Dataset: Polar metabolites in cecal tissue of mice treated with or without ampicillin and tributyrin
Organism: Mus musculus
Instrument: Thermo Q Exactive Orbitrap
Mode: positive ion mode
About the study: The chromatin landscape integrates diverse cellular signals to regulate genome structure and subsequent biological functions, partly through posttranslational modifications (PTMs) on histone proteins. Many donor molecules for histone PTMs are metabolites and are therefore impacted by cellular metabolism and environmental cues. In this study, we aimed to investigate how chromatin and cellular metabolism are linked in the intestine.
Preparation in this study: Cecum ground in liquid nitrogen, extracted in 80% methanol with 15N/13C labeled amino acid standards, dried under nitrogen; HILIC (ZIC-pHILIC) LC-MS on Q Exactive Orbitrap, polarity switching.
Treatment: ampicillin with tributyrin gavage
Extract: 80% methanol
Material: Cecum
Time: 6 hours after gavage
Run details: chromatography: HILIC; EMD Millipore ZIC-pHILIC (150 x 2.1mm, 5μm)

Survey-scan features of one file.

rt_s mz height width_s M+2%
886 720.232 1.9e5 13 11
886 497.170 1.2e5 16 -
886 728.218 9.7e4 14 -
886 610.218 9.3e4 14 -
886 571.112 9.2e4 13 -
886 530.189 8.7e4 16 -
887 133.097 4.3e5 18 -
887 130.097 4.0e5 16 -
887 115.086 3.9e5 16 -
887 255.107 3.4e5 16 -
887 417.160 3.3e5 14 -
887 114.055 3.1e5 20 -
887 164.074 1.1e5 15 -
887 260.053 1.1e5 16 -
887 200.103 1.0e5 16 -
887 266.069 1.0e5 13 -
887 214.059 9.9e4 18 -
887 269.107 8.8e4 20 -
887 245.104 7.9e4 13 -
887 380.155 7.5e4 14 -
887 240.087 6.9e4 14 -
888 455.116 7.6e5 18 8
888 473.120 3.4e5 14 -
888 695.133 2.9e5 13 -
888 592.256 2.4e5 13 -
888 460.183 1.8e5 16 -
888 520.223 8.7e4 16 -
888 538.161 8.3e4 16 -
888 443.157 6.9e4 16 -
889 90.091 7.0e5 26 -
889 434.187 6.4e5 16 -
889 343.123 3.9e5 27 -
889 250.092 3.1e5 16 -
889 145.049 2.1e5 22 -
889 298.097 1.9e5 33 -
889 253.111 1.6e5 15 -
889 127.039 1.6e5 20 -
889 374.067 1.4e5 16 -
889 278.123 1.2e5 16 -
889 151.096 1.1e5 46 -
889 198.085 9.3e4 18 -
889 263.124 7.9e4 11 -
889 191.111 7.7e4 15 -
890 505.177 1.3e5 16 -
890 442.173 7.7e4 16 -
890 532.089 7.4e4 11 -
890 452.044 6.9e4 16 -
890 690.298 6.8e4 15 -
891 268.103 8.4e5 22 -
891 180.087 2.8e5 33 -
891 158.092 2.1e5 16 -
891 426.048 8.4e4 16 -
891 233.113 7.9e4 11 -
891 274.092 7.6e4 7 -
891 564.214 1.3e5 26 -
891 618.205 1.2e5 11 -
891 484.160 1.0e5 15 -
891 546.203 9.3e4 41 -
893 120.065 8.6e5 24 -
893 420.163 2.0e5 26 -
893 106.086 1.6e5 28 -
893 177.039 1.5e5 15 -
893 192.050 1.4e5 18 -
893 144.066 1.3e5 18 -
893 358.161 9.1e4 11 -
893 156.150 7.2e4 15 -
893 724.244 2.5e5 11 12
893 443.135 2.4e5 22 -
893 655.154 1.9e5 11 6
893 523.147 1.5e5 11 -
895 84.044 6.3e5 7 -
895 204.087 2.9e5 22 -
895 286.113 1.0e5 24 -
895 139.050 7.3e4 6 -
895 450.178 2.6e5 15 -
895 650.208 1.1e5 30 -
897 323.697 7.8e4 9 -
897 503.187 2.9e5 13 -
897 444.172 9.7e4 20 -
897 655.310 7.0e4 17 -
898 292.156 4.7e5 22 -
898 206.048 2.6e5 11 -
898 100.021 1.7e5 15 -
898 158.118 1.2e5 46 -
898 245.059 1.0e5 15 -
898 59.073 1.0e5 7 -
898 142.032 9.4e4 11 -
898 175.083 9.4e4 17 -
898 84.056 9.0e4 15 -
898 92.070 6.8e4 9 -
900 330.073 7.6e5 19 -
900 76.021 6.5e5 15 -
900 346.047 5.3e5 20 -
900 233.059 5.0e5 15 -
900 276.119 4.3e5 15 -
900 162.021 2.7e5 17 -
900 76.020 2.6e5 13 -
900 58.558 1.2e5 11 -
900 244.191 1.1e5 50 -
900 195.122 9.5e4 11 -
901 637.157 1.2e5 17 11
902 425.044 1.9e5 17 -
902 370.134 1.9e5 17 -
902 265.072 1.3e5 9 -
902 137.610 1.2e5 17 -
902 291.160 1.1e5 18 -
902 352.081 1.1e5 13 -
902 337.079 9.6e4 9 -
902 293.160 7.1e4 15 -
903 466.204 9.0e4 19 -
904 59.073 4.2e5 7 -
904 56.050 1.9e5 17 -
904 96.044 1.1e5 11 -
904 828.298 7.1e4 26 -
906 76.039 2.4e5 20 -
906 126.055 1.2e5 28 -
906 812.260 4.4e5 24 13
906 538.782 3.5e5 26 -
906 718.374 2.3e5 31 -
906 531.137 1.8e5 19 4
906 482.199 9.2e4 18 23
906 798.240 8.8e4 11 15
908 194.118 2.2e5 221 -
908 72.081 2.2e5 61 -
908 184.154 2.0e5 22 -
908 167.013 9.6e4 50 -
908 513.140 3.6e5 18 3
908 529.114 1.0e5 15 11
908 637.981 7.7e4 20 -
910 259.092 7.7e5 13 -
910 86.096 6.7e5 38 -
910 206.055 5.2e5 24 -
910 60.081 3.7e5 15 -
910 395.161 2.9e5 15 -
910 288.075 2.6e5 17 -
910 150.112 1.2e5 58 -
910 717.705 3.2e5 28 -
910 538.531 3.1e5 24 -
910 446.152 1.6e5 22 -
910 637.312 1.5e5 18 -
910 539.283 1.2e5 29 -
910 718.707 1.2e5 26 -
911 125.000 5.2e5 20 -
911 386.146 2.4e5 9 -
911 71.073 1.3e5 15 -
911 99.055 1.0e5 11 -
912 710.224 3.1e5 26 8
912 474.174 2.3e5 17 5
913 98.984 4.1e5 22 -
913 89.079 1.0e5 20 -
914 534.176 9.3e4 18 -
914 726.198 6.8e4 24 -
915 60.081 5.0e5 13 -
915 222.029 4.2e5 24 -
915 246.061 3.9e5 13 -
915 58.064 3.5e5 28 -
915 220.081 2.4e5 17 -
915 175.071 2.0e5 15 -
915 146.081 1.8e5 315 -
915 148.097 1.3e5 20 -
915 166.087 1.1e5 7 -
915 513.230 9.2e4 24 -
917 104.107 6.6e5 59 -
917 72.081 3.6e5 16 -
917 151.565 1.9e5 9 -
917 361.153 1.8e5 15 -
917 148.001 1.5e5 7 -
917 571.235 2.7e5 18 6
917 548.172 2.1e5 13 -
919 306.130 7.1e5 27 -
919 56.050 4.7e5 17 -
919 400.148 1.9e5 18 -
919 189.087 1.8e5 11 -
919 151.686 1.3e5 18 -
919 490.226 9.6e4 16 -
921 149.058 8.3e5 18 -
921 365.105 4.8e5 15 -
921 131.034 4.7e5 16 -
921 249.108 4.0e5 15 -
921 381.079 3.5e5 18 -
922 190.071 7.3e5 18 -
922 262.151 3.6e5 18 -
922 139.098 2.4e5 254 -
922 145.119 2.1e5 5 -
924 275.171 3.0e5 16 -
924 313.114 1.5e5 11 -
924 95.060 1.3e5 186 -
924 133.116 1.2e5 22 -
924 151.565 8.7e4 7 -
925 494.271 7.2e4 22 -
926 100.076 7.0e5 135 -
926 233.150 4.6e5 16 -
926 289.162 2.3e5 13 -
926 219.098 2.1e5 20 -
926 172.060 2.1e5 16 -
926 245.077 1.7e5 13 -
926 238.092 1.2e5 27 -
926 349.117 8.6e4 37 -
926 80.049 8.1e4 16 -
926 370.134 7.0e4 7 -
